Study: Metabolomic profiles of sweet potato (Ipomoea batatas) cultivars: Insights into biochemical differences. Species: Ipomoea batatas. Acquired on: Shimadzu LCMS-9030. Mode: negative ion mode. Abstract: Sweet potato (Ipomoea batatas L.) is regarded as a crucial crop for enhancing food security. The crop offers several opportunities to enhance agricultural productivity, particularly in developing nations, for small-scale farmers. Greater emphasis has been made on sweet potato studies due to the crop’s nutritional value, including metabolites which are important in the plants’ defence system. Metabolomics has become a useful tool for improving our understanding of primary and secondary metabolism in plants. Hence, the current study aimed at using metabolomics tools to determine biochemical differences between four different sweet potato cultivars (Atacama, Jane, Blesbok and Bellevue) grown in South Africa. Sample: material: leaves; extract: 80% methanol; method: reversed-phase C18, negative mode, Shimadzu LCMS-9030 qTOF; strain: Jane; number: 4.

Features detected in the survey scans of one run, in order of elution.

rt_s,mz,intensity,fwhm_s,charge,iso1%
30,160.842,1.3e3,1,-,-
30,162.839,1.2e3,1,-,-
30,219.846,1.1e3,1,-,-
30,226.966,2.0e3,1,-,-
30,275.907,1.3e3,2,-,-
30,322.942,2.6e3,2,1,30
30,340.946,2.1e3,1,1,29
30,380.926,2.4e3,2,1,40
30,494.908,2.3e3,2,-,-
30,378.909,1.6e3,2,1,42
30,496.907,1.6e3,2,-,-
30,454.928,1.5e3,2,-,-
30,389.888,1.2e3,2,-,-
30,377.912,1.2e3,1,-,-
31,402.917,2.9e3,3,1,35
31,418.891,1.9e3,2,-,-
31,376.911,1.8e3,2,-,-
31,495.909,1.4e3,2,-,-
31,506.892,1.3e3,1,-,-
31,234.935,1.2e3,2,-,-
31,462.896,1.1e3,1,-,-
31,458.871,1.1e3,2,-,-
31,586.905,2.9e3,2,-,-
31,627.889,1.3e3,2,-,-
31,542.902,4.3e3,2,1,52
31,359.946,4.0e3,2,-,-
31,541.904,3.5e3,2,-,-
31,514.905,3.5e3,2,-,-
31,515.905,2.1e3,2,-,-
31,674.888,1.5e3,1,-,-
31,654.886,1.4e3,1,-,-
31,559.912,1.2e3,1,-,-
31,702.886,1.2e3,1,1,72
31,490.897,1.1e3,2,-,-
31,512.905,3.6e3,2,-,-
31,588.905,2.7e3,2,1,60
31,516.901,2.6e3,2,1,46
31,587.907,2.5e3,2,-,-
31,628.886,2.5e3,1,1,63
31,626.888,2.0e3,1,-,-
31,645.896,1.6e3,1,-,-
31,560.909,1.6e3,2,1,53
31,730.882,1.5e3,1,-,-
31,759.874,1.4e3,1,-,-
31,788.869,1.3e3,1,1,70
31,902.848,1.3e3,1,-,-
31,903.852,1.3e3,1,1,73
31,732.880,1.3e3,1,-,-
31,761.875,1.3e3,1,-,-
31,655.886,1.1e3,1,-,-
31,488.903,1.1e3,2,-,-
32,513.906,3.0e3,2,-,-
32,845.855,1.5e3,1,-,-
32,646.894,1.5e3,1,-,-
32,656.884,1.3e3,2,1,67
32,670.865,2.0e3,1,-,-
32,557.887,4.3e3,1,-,-
32,510.881,2.7e3,1,-,-
32,671.865,1.9e3,1,-,-
32,511.884,1.6e3,1,-,-
32,288.937,1.5e3,4,-,-
32,275.058,1.2e3,2,-,-
32,444.904,3.9e3,1,-,-
32,396.901,3.5e3,1,1,31
32,276.956,3.4e3,2,-,-
32,470.901,3.4e3,1,1,49
32,443.908,3.1e3,1,-,-
32,724.801,2.5e3,1,-,-
32,756.827,1.8e3,1,-,-
32,624.866,1.7e3,1,1,61
32,668.844,1.7e3,1,-,-
32,728.831,1.6e3,2,-,-
32,669.845,1.2e3,1,-,-
32,527.868,1.1e3,1,-,-
32,446.903,1.1e3,1,-,-
32,642.847,3.0e3,1,-,-
32,641.845,2.2e3,1,-,-
32,424.908,2.2e3,1,1,42
32,528.866,2.1e3,1,1,39
32,592.833,1.3e3,1,1,45
32,678.806,1.2e3,1,-,-
33,160.976,3.9e3,3,-,-
33,640.828,3.8e3,1,-,-
33,356.921,3.3e3,1,1,34
33,638.825,2.9e3,1,1,54
33,722.786,2.4e3,1,-,-
33,612.826,1.6e3,1,-,-
33,278.916,1.6e3,1,-,-
33,476.859,1.6e3,1,-,-
33,562.818,1.6e3,1,-,-
33,130.983,1.4e3,1,-,-
33,508.872,1.4e3,1,-,-
33,608.805,3.0e3,1,1,43
33,444.880,1.8e3,1,-,-
33,644.781,1.8e3,1,-,-
33,646.779,1.7e3,1,-,-
33,362.878,1.7e3,1,-,-
33,560.820,1.7e3,1,-,-
33,530.802,1.6e3,1,-,-
33,226.966,1.5e3,1,-,-
33,382.136,3.2e3,2,-,-
33,446.841,2.3e3,1,1,26
33,394.890,2.0e3,2,-,-
33,248.897,1.9e3,2,-,-
33,614.762,1.8e3,1,-,-
33,692.767,1.7e3,1,1,48
33,616.762,1.3e3,1,-,-
33,532.799,1.3e3,1,-,-
33,332.860,2.1e3,2,-,-
33,416.822,1.9e3,1,-,-
33,494.825,1.6e3,2,-,-
33,336.131,1.4e3,2,-,-
33,401.017,2.2e3,2,-,-
33,500.784,1.3e3,1,-,-
33,578.785,1.2e3,1,-,-
34,128.959,4.1e3,2,-,-
34,400.834,1.9e3,1,-,-
34,180.922,1.2e3,1,-,-
34,296.882,2.2e3,2,-,-
34,302.841,1.5e3,2,-,-
34,402.831,1.3e3,1,-,-
34,386.805,1.2e3,2,-,-
34,380.844,1.5e3,2,-,-
34,220.083,3.2e3,3,-,-
34,545.113,2.8e3,2,1,21
34,118.930,1.2e3,1,-,-
35,415.146,3.7e3,3,1,21
35,284.099,1.5e3,2,-,-
35,119.035,1.8e3,3,-,-
35,131.045,1.5e3,2,-,-
35,334.056,1.5e3,2,-,-
35,555.038,1.3e3,2,-,-
35,461.047,4.1e3,2,1,23
35,146.045,2.0e3,6,-,-
35,299.098,1.8e3,2,-,-
35,113.024,1.3e3,5,-,-
35,253.093,1.1e3,10,-,-
35,298.115,1.5e3,2,-,-
35,143.035,1.4e3,5,-,-
35,611.101,1.2e3,2,-,-
36,446.153,3.2e3,2,-,-
36,460.168,1.8e3,1,-,-
36,473.163,1.7e3,2,-,-
36,617.135,1.4e3,2,-,-
36,118.050,1.1e3,2,-,-
36,447.136,2.2e3,1,-,-
36,437.072,1.5e3,4,-,-
36,537.067,1.2e3,1,-,-
36,533.792,1.2e3,1,-,-
36,452.127,1.1e3,4,-,-
36,401.130,3.3e3,4,1,19
36,395.060,2.9e3,3,1,20
36,264.989,1.9e3,3,-,-
36,431.141,1.8e3,4,-,-
36,376.066,1.1e3,2,-,-
36,291.049,2.5e3,7,-,-
36,534.297,2.4e3,2,-,-
36,609.104,1.2e3,5,-,-
37,191.398,1.6e3,6,-,-
37,539.139,1.3e3,6,-,-
37,533.749,1.2e3,2,-,-
37,478.142,3.1e3,5,-,-
37,415.042,3.0e3,7,-,-
37,488.163,2.3e3,4,-,-
37,695.226,1.8e3,4,-,-
37,191.278,1.6e3,3,-,-
37,597.154,1.4e3,3,-,-
37,277.033,1.3e3,9,-,-
37,607.106,2.2e3,4,-,-
37,191.620,1.7e3,5,-,-
38,191.383,1.7e3,7,-,-
38,353.109,1.6e3,5,-,-
38,237.061,1.6e3,7,-,-
38,489.182,1.5e3,5,-,-
38,534.327,2.1e3,2,-,-
38,242.052,1.9e3,6,-,-
38,191.429,1.4e3,5,-,-
38,191.475,1.3e3,3,-,-
38,533.423,2.1e3,2,-,-
38,609.194,1.4e3,2,-,-
38,191.554,1.1e3,2,-,-
38,337.078,2.5e3,6,-,-
38,191.417,1.5e3,4,-,-
39,507.158,3.7e3,5,-,-
39,549.168,3.4e3,4,1,24
39,475.131,3.2e3,5,-,-
39,195.050,2.1e3,7,-,-
39,191.571,1.1e3,5,-,-
39,191.506,1.1e3,4,-,-
39,385.126,4.3e3,5,-,-
39,365.079,4.0e3,6,1,23
39,101.024,1.6e3,15,-,-
39,451.019,1.4e3,8,-,-
39,521.172,1.2e3,4,-,-
39,303.049,3.5e3,5,-,-
39,435.126,3.8e3,10,-,-
39,289.032,2.9e3,16,-,-
39,601.176,2.4e3,6,-,-
39,437.112,2.2e3,5,-,-
39,383.249,2.2e3,5,-,-
